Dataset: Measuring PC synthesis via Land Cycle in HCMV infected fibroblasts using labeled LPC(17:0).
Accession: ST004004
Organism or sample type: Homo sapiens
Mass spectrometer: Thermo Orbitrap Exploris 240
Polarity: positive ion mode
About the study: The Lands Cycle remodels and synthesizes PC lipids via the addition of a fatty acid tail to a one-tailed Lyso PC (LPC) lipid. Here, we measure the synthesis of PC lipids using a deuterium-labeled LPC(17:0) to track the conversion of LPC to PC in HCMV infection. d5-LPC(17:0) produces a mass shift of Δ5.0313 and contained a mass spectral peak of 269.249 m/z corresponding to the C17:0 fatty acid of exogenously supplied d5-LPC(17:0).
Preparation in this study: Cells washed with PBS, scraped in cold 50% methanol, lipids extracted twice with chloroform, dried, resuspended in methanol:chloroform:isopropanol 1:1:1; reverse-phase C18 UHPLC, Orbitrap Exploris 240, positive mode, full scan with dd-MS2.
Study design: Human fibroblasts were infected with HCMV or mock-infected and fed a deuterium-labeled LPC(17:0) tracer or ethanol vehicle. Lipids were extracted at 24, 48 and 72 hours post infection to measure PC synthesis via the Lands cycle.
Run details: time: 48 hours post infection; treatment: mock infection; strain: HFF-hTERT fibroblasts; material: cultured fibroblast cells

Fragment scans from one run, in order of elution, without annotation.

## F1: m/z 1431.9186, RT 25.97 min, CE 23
[
1406.092 [100]
333.454 [77]
]

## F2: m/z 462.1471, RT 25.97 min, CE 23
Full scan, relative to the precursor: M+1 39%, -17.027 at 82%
[
134.724 [100]
73.759 [98]
131.413 [96]
68.404 [92]
245.428 [88]
115.139 [82]
]

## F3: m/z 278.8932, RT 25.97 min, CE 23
[
80.948 [100]
59.978 [89]
]

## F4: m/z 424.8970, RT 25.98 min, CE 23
[
371.453 [100]
360.948 [92]
104.038 [90]
307.012 [85]
77.089 [79]
122.904 [78]
]

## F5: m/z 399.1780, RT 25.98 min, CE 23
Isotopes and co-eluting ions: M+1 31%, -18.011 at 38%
[
399.178 [100]
86.952 [3]
76.033 [3]
97.916 [2]
63.921 [2]
223.121 [2]
228.097 [2]
316.945 [2]
320.677 [2]
261.792 [2]
63.923 [2]
]

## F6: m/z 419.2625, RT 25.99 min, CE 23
[
226.167 [100]
162.024 [78]
206.225 [76]
118.019 [76]
112.911 [75]
356.196 [70]
]

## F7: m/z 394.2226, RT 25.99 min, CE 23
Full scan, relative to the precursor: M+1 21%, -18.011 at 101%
[
269.231 [100]
79.070 [97]
335.655 [93]
259.162 [90]
269.303 [85]
]

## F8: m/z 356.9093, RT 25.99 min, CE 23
[
287.007 [100]
59.933 [88]
166.083 [76]
274.105 [75]
217.795 [75]
57.050 [71]
]

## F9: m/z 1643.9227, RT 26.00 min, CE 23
[
1552.199 [100]
478.311 [93]
369.427 [91]
390.632 [86]
503.718 [84]
373.504 [83]
400.528 [81]
167.729 [79]
]

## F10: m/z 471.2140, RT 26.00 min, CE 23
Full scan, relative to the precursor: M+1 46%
[
471.213 [100]
51.875 [23]
164.960 [23]
67.219 [23]
91.066 [23]
83.208 [23]
83.503 [20]
89.454 [20]
52.300 [19]
54.889 [19]
52.842 [18]
60.603 [18]
60.669 [18]
]

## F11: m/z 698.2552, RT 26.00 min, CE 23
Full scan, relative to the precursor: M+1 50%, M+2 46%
[
295.103 [100]
239.095 [84]
369.122 [58]
221.084 [52]
192.917 [44]
102.050 [43]
453.513 [42]
184.864 [42]
423.776 [41]
313.972 [40]
223.090 [38]
110.005 [38]
225.044 [38]
103.051 [35]
]

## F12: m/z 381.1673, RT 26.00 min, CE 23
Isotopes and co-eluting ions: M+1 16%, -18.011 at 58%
[
381.167 [100]
379.186 [6]
305.077 [6]
120.047 [6]
131.048 [5]
]

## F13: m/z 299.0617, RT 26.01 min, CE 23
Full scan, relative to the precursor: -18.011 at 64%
[
299.061 [100]
64.905 [81]
248.109 [76]
243.751 [76]
91.102 [73]
249.269 [72]
90.096 [71]
222.845 [67]
277.324 [66]
54.926 [63]
269.939 [61]
]

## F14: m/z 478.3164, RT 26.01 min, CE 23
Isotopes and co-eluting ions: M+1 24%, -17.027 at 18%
[
445.844 [100]
220.835 [93]
63.946 [88]
138.121 [84]
424.697 [83]
65.030 [83]
451.879 [78]
]

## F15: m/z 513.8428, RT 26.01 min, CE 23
[
465.069 [100]
378.397 [96]
59.891 [92]
444.146 [85]
]

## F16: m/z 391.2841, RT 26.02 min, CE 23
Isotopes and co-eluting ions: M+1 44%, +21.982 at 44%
[
50.266 [100]
66.562 [89]
211.692 [86]
277.818 [85]
76.281 [83]
157.575 [83]
50.824 [81]
103.271 [80]
56.966 [80]
67.606 [80]
108.385 [78]
]

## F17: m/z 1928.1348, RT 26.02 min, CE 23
[
162.973 [100]
177.975 [95]
500.399 [93]
1181.188 [92]
538.436 [82]
224.922 [81]
265.367 [79]
244.744 [77]
177.859 [75]
]

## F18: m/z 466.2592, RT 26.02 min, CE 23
[
443.267 [100]
60.969 [86]
385.779 [84]
121.019 [80]
]

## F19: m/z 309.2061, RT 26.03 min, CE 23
[
196.828 [100]
169.130 [98]
65.921 [95]
216.754 [92]
139.857 [89]
108.072 [82]
]

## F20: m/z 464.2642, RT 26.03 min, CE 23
[
202.089 [100]
70.069 [50]
254.882 [48]
176.990 [47]
]

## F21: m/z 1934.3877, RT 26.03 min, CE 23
[
202.089 [100]
1125.563 [73]
175.261 [64]
197.211 [64]
244.868 [63]
553.030 [61]
368.810 [61]
414.118 [60]
379.721 [59]
458.701 [57]
276.076 [57]
182.367 [56]
]

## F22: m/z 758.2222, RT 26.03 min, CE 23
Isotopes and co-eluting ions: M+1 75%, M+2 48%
[
299.062 [100]
429.088 [50]
503.107 [49]
415.037 [48]
355.070 [29]
359.028 [28]
281.050 [25]
239.095 [15]
221.084 [11]
758.223 [9]
167.056 [6]
295.102 [6]
149.045 [6]
122.019 [5]
475.007 [5]
341.018 [5]
284.912 [5]
344.816 [5]
98.052 [5]
147.029 [5]
560.380 [5]
515.570 [4]
314.382 [4]
462.876 [4]
350.692 [4]
]

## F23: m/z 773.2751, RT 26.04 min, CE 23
[
559.996 [100]
443.271 [97]
146.056 [96]
328.891 [93]
143.159 [93]
162.834 [88]
]

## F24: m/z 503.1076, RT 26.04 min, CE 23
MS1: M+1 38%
[
299.062 [100]
415.037 [85]
281.051 [48]
167.056 [32]
333.364 [31]
68.083 [24]
441.658 [23]
100.140 [22]
]

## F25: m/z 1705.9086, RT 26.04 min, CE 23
[
208.463 [100]
191.009 [96]
156.524 [90]
154.476 [88]
164.252 [87]
694.085 [86]
160.779 [85]
656.238 [85]
153.037 [85]
]

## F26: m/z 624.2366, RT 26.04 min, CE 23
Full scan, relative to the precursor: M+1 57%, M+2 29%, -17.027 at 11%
[
563.372 [100]
289.204 [100]
569.987 [88]
612.992 [84]
621.017 [79]
110.046 [77]
118.844 [77]
93.131 [74]
]

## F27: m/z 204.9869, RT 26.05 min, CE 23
[
204.987 [100]
88.978 [15]
116.964 [11]
50.997 [11]
]

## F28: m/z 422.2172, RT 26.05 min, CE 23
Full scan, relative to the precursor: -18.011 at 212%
[
252.854 [100]
110.881 [100]
107.035 [97]
167.885 [90]
]

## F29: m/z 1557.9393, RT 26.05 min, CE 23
[
866.680 [100]
542.286 [90]
1303.791 [86]
805.870 [85]
226.255 [80]
286.536 [80]
1054.920 [79]
743.315 [77]
364.486 [75]
425.081 [69]
155.983 [68]
]

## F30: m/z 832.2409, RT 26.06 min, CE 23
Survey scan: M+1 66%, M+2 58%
[
355.070 [100]
299.062 [29]
415.038 [19]
281.052 [14]
429.089 [13]
239.095 [12]
107.967 [9]
359.029 [9]
462.412 [8]
634.442 [8]
478.488 [7]
]
